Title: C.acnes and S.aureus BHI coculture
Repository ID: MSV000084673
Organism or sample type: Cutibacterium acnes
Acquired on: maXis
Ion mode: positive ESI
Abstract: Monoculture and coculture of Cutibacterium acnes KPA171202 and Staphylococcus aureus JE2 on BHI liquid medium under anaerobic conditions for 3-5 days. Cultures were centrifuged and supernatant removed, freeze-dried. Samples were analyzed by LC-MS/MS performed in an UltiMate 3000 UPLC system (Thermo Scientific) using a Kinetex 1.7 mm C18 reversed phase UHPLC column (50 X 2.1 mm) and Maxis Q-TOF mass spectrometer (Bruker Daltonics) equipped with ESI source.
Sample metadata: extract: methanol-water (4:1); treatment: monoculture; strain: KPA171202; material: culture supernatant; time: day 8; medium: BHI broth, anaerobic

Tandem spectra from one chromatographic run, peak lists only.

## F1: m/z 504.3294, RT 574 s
162.127 5
163.113 6
181.124 4
190.122 24
197.082 8
208.132 17
216.100 7
218.119 10
234.114 4
236.129 31
237.129 6
249.110 11
252.121 4
254.139 36
255.141 9
305.174 6
332.183 32
333.188 5
388.248 7
390.191 4
392.202 19
393.208 6
444.310 45
445.310 19
461.272 7
485.307 5
502.308 6
504.328 100

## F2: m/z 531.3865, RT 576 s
96.082 1
109.052 1
119.084 2
129.096 1
137.059 1
152.060 1
165.088 13
167.075 1
168.068 1
181.115 4
183.113 2
194.120 1
195.067 2
196.114 1
213.076 4
217.160 2
225.112 3
227.127 2
232.998 2
271.095 1
283.265 2
291.047 1
307.136 2
311.070 1
349.182 4
366.200 1
529.412 2
531.388 100

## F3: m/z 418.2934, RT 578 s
97.067 3
119.089 3
127.079 3
139.016 3
141.054 5
141.090 7
155.069 4
167.035 3
169.044 3
170.089 4
171.136 4
172.056 3
183.063 3
210.058 3
212.154 3
237.136 3
286.109 3
306.166 18
307.170 8
336.227 6
337.237 5
338.216 3
356.150 3
373.186 4
375.182 4
381.283 10
382.299 4
418.292 100

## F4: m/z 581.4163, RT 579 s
115.077 19
117.090 61
157.123 34
175.134 72
186.121 31
233.172 47
291.215 27
307.200 46
313.197 34
317.186 44
325.213 29
331.211 37
335.198 46
367.223 44
371.238 18
389.250 97
390.256 18
409.270 30
421.261 38
447.294 98
448.293 32
487.325 19
505.333 100
506.335 20
521.391 38
563.372 42
564.372 19
581.410 36

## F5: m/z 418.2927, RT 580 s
124.113 3
135.114 6
136.078 3
137.061 3
155.072 5
167.070 3
171.131 4
172.992 3
193.117 3
230.997 3
234.112 3
240.069 3
246.076 3
263.114 3
291.172 4
295.238 3
304.157 4
306.166 15
307.166 5
322.222 3
336.224 10
364.268 3
373.187 6
374.310 3
381.287 16
382.297 4
416.295 5
418.290 100

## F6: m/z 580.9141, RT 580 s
115.074 12
117.091 70
175.133 60
176.136 14
233.177 47
255.156 12
291.219 18
307.202 25
313.197 27
317.187 12
325.212 24
331.209 33
335.197 24
353.204 16
367.224 23
371.237 19
389.251 86
390.254 29
409.273 23
429.273 14
445.278 12
447.293 100
448.294 23
505.336 57
506.341 18
521.392 43
522.398 17
563.379 46

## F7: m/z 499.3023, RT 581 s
95.084 1
128.072 2
133.103 2
139.113 1
149.059 2
165.088 22
167.110 2
180.041 2
181.120 11
204.098 1
209.117 3
211.107 2
216.087 5
221.045 4
236.127 2
239.053 2
253.173 3
254.139 2
280.998 2
317.193 2
325.236 3
328.206 3
335.215 7
365.114 2
387.227 2
455.234 2
497.283 2
499.302 100

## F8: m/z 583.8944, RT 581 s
117.092 10
157.121 7
175.133 21
233.175 6
255.155 6
281.136 11
307.199 7
313.199 14
317.191 9
325.212 9
331.211 19
335.194 15
367.224 7
371.238 9
389.250 52
390.255 9
409.272 8
421.256 51
422.262 13
445.277 7
447.294 41
448.297 12
505.334 25
506.332 7
521.396 11
558.020 27
563.377 11
583.894 100

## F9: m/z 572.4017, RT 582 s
108.083 9
115.074 10
117.090 51
133.085 8
157.119 20
175.133 49
176.137 8
215.162 9
233.174 51
255.151 13
273.203 10
291.218 11
313.200 32
314.207 9
331.211 25
367.269 9
371.230 20
389.251 88
390.258 19
429.284 12
447.295 100
448.297 18
503.319 8
505.337 63
506.339 27
561.362 8
563.380 41
564.381 23

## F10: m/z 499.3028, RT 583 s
112.112 4
121.066 5
139.051 3
150.078 4
157.049 4
165.085 21
177.093 4
181.121 10
183.077 4
193.128 4
198.085 5
199.058 3
206.113 4
211.030 6
216.087 4
221.046 10
223.052 4
251.122 3
254.195 4
295.237 4
328.214 3
330.172 5
334.254 3
340.160 4
391.217 4
485.313 5
497.354 5
499.301 100

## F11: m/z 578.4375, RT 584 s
115.075 17
117.092 33
137.108 15
157.122 26
175.133 52
197.113 8
215.160 8
233.176 44
307.199 9
311.313 9
313.200 21
314.198 9
331.207 54
349.254 9
367.267 11
371.245 14
389.251 78
390.253 17
429.287 14
445.278 9
447.290 100
448.294 12
505.335 44
545.365 14
561.366 8
563.377 32
564.375 11
575.421 17

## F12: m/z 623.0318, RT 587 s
269.938 4
287.948 4
289.942 5
290.927 4
291.940 4
331.954 12
333.947 4
349.962 3
351.960 8
353.955 5
373.964 4
393.970 23
395.965 4
413.976 13
415.972 12
455.986 19
457.982 7
475.995 24
477.989 37
478.990 4
540.006 98
541.011 10
558.017 33
559.019 4
623.032 100

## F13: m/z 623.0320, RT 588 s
287.947 4
289.944 6
291.941 4
329.958 4
331.954 10
333.949 4
351.960 7
353.955 5
373.965 4
393.972 21
395.966 4
413.977 15
415.974 13
455.987 19
457.983 7
475.994 22
477.990 38
478.991 4
540.007 95
541.009 12
558.017 35
623.032 100

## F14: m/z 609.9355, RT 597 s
117.089 54
157.119 22
175.132 57
176.136 15
186.126 18
215.144 11
233.176 52
255.156 14
291.220 19
308.151 30
313.197 36
331.206 35
367.268 12
371.243 25
387.237 13
389.252 100
390.255 17
429.278 11
445.278 16
447.294 96
448.297 36
496.286 17
505.335 73
506.344 31
563.375 48
564.382 24
607.384 11
608.414 29

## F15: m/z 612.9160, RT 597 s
99.078 4
117.092 12
175.133 18
186.125 8
215.141 5
233.175 22
244.164 4
290.147 4
291.219 5
294.128 4
308.149 10
313.198 6
331.210 16
371.236 7
389.250 33
390.253 12
445.280 6
447.293 37
448.301 7
487.326 6
503.317 5
505.337 25
506.343 8
545.368 4
561.367 4
563.373 13
564.382 7
612.916 100

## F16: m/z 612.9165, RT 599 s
117.092 27
175.131 17
186.122 14
233.174 10
234.149 5
234.174 6
255.157 6
294.135 6
308.152 16
309.152 6
313.202 13
314.204 4
331.206 16
371.243 8
389.250 29
390.251 14
445.274 7
447.291 38
448.300 16
503.317 5
505.336 35
506.335 12
562.364 5
563.379 14
564.378 5
609.425 4
611.297 4
612.913 100

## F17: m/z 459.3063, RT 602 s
139.112 1
261.136 1
457.349 45
459.308 100

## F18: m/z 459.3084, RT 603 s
149.133 1
165.173 1
175.113 1
191.143 1
234.162 1
279.155 1
284.247 1
306.145 1
344.117 1
372.318 1
417.210 1
457.288 1
457.349 16
459.308 100

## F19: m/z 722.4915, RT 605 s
100.114 3
117.101 3
131.090 3
167.041 2
187.115 3
237.110 5
279.131 2
297.136 5
385.153 4
439.205 18
440.211 3
495.265 88
496.270 27
497.274 4
551.331 100
552.331 27
553.338 9
607.395 56
608.396 25
609.394 6
663.460 29
664.470 8
665.448 6
685.433 86
686.342 3
686.440 6
703.465 3
719.442 3

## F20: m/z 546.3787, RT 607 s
139.073 15
149.096 4
167.073 13
168.074 5
177.093 6
183.064 28
184.069 7
185.081 72
186.084 5
189.128 4
192.065 6
201.073 4
217.121 6
235.131 4
258.144 5
276.159 6
293.112 4
322.131 5
332.217 4
378.227 9
416.243 8
434.252 38
435.251 11
494.002 10
543.391 4
544.309 5
544.359 7
546.380 100

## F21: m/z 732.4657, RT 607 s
118.084 6
214.157 8
224.140 5
233.153 5
244.176 6
260.166 32
288.164 13
304.155 7
306.169 34
307.176 10
311.154 4
324.174 13
366.192 7
370.182 4
451.339 4
473.243 4
482.310 5
500.296 5
559.330 4
560.328 12
620.343 6
654.470 8
671.462 12
672.444 30
673.449 14
674.483 7
730.435 12
732.473 100

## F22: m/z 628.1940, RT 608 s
167.057 16
223.063 80
224.066 16
225.042 43
226.045 14
248.132 8
266.139 19
266.997 12
281.052 11
285.009 66
286.012 11
287.008 11
297.083 11
299.060 90
300.064 12
301.053 12
303.023 12
355.071 100
356.070 32
357.070 27
358.072 8
359.028 35
360.029 10
361.022 11
371.102 17
373.079 12
429.090 12
463.306 10

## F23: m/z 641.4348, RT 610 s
115.074 6
117.093 13
175.132 16
207.143 6
233.175 19
234.148 29
235.153 13
262.144 11
263.145 7
280.155 100
281.159 14
298.165 9
313.198 15
322.162 8
331.213 6
389.248 35
390.249 10
447.294 33
448.290 9
487.325 7
505.333 26
506.338 9
563.376 23
564.389 11
621.418 10
622.422 8
639.438 10
641.435 44

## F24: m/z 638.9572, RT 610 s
115.074 14
117.090 38
157.104 9
157.123 22
175.133 19
211.094 22
233.173 39
234.148 40
262.142 17
278.138 8
280.155 100
281.156 14
291.214 30
313.198 19
331.209 29
371.240 14
389.251 49
429.278 10
447.290 62
448.293 14
487.324 9
505.334 55
506.338 18
561.363 12
563.376 32
564.376 17
621.416 25
637.387 10

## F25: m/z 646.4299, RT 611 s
137.064 3
158.974 3
161.095 3
174.978 3
195.139 4
213.103 3
216.097 7
221.083 3
223.095 6
234.151 28
235.151 3
262.146 19
280.156 20
281.157 5
282.159 4
362.161 7
391.207 4
395.262 7
417.232 4
472.268 3
473.262 4
474.281 17
475.287 8
534.303 13
586.410 19
587.407 9
644.422 10
646.431 100

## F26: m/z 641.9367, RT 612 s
117.091 20
175.132 19
186.125 19
233.173 16
234.151 22
234.176 7
262.143 14
278.137 9
280.155 100
281.158 16
291.215 8
298.167 8
313.198 15
331.210 17
371.234 7
389.249 30
390.255 7
445.277 7
447.295 49
448.297 10
477.317 20
505.332 35
506.348 10
561.363 8
563.379 13
564.379 7
621.422 13
641.937 77

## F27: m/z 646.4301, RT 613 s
158.977 7
174.971 6
207.134 7
216.138 7
223.098 6
234.149 21
244.134 5
260.126 5
262.145 7
280.154 28
281.160 7
298.162 4
302.134 4
305.171 4
362.158 4
414.263 4
474.283 19
475.291 6
526.385 6
532.286 6
534.302 10
535.315 6
584.395 7
586.413 32
587.415 13
642.926 4
644.412 9
646.429 100

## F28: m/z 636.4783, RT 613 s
115.079 23
117.089 100
157.124 48
175.133 95
176.137 16
186.124 18
215.167 28
233.173 82
278.141 15
291.211 26
313.198 29
317.194 15
331.207 40
335.198 33
371.238 23
389.250 78
390.251 15
425.308 18
447.293 99
448.297 31
503.314 17
505.333 90
561.361 15
563.374 55
619.407 16
621.422 43
633.409 15
634.403 18

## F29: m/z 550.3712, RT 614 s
157.089 7
165.060 14
183.064 37
185.081 10
191.122 11
192.066 10
216.074 9
234.154 8
258.145 14
266.149 6
276.160 68
277.165 12
280.160 7
304.157 21
322.165 100
323.171 22
360.222 28
361.311 7
376.184 19
378.227 59
379.228 21
389.277 7
434.302 11
437.213 19
489.321 8
490.315 9
490.357 36
491.357 17

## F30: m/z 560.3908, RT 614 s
95.089 4
153.089 6
173.124 3
177.087 5
178.092 3
181.080 8
181.126 10
182.120 4
197.080 4
199.093 3
207.134 3
208.136 9
234.110 3
236.132 16
276.121 4
277.124 3
289.211 3
309.206 5
309.287 4
334.129 5
336.140 7
388.246 8
446.252 7
448.267 35
449.258 5
500.377 8
558.387 7
560.394 100
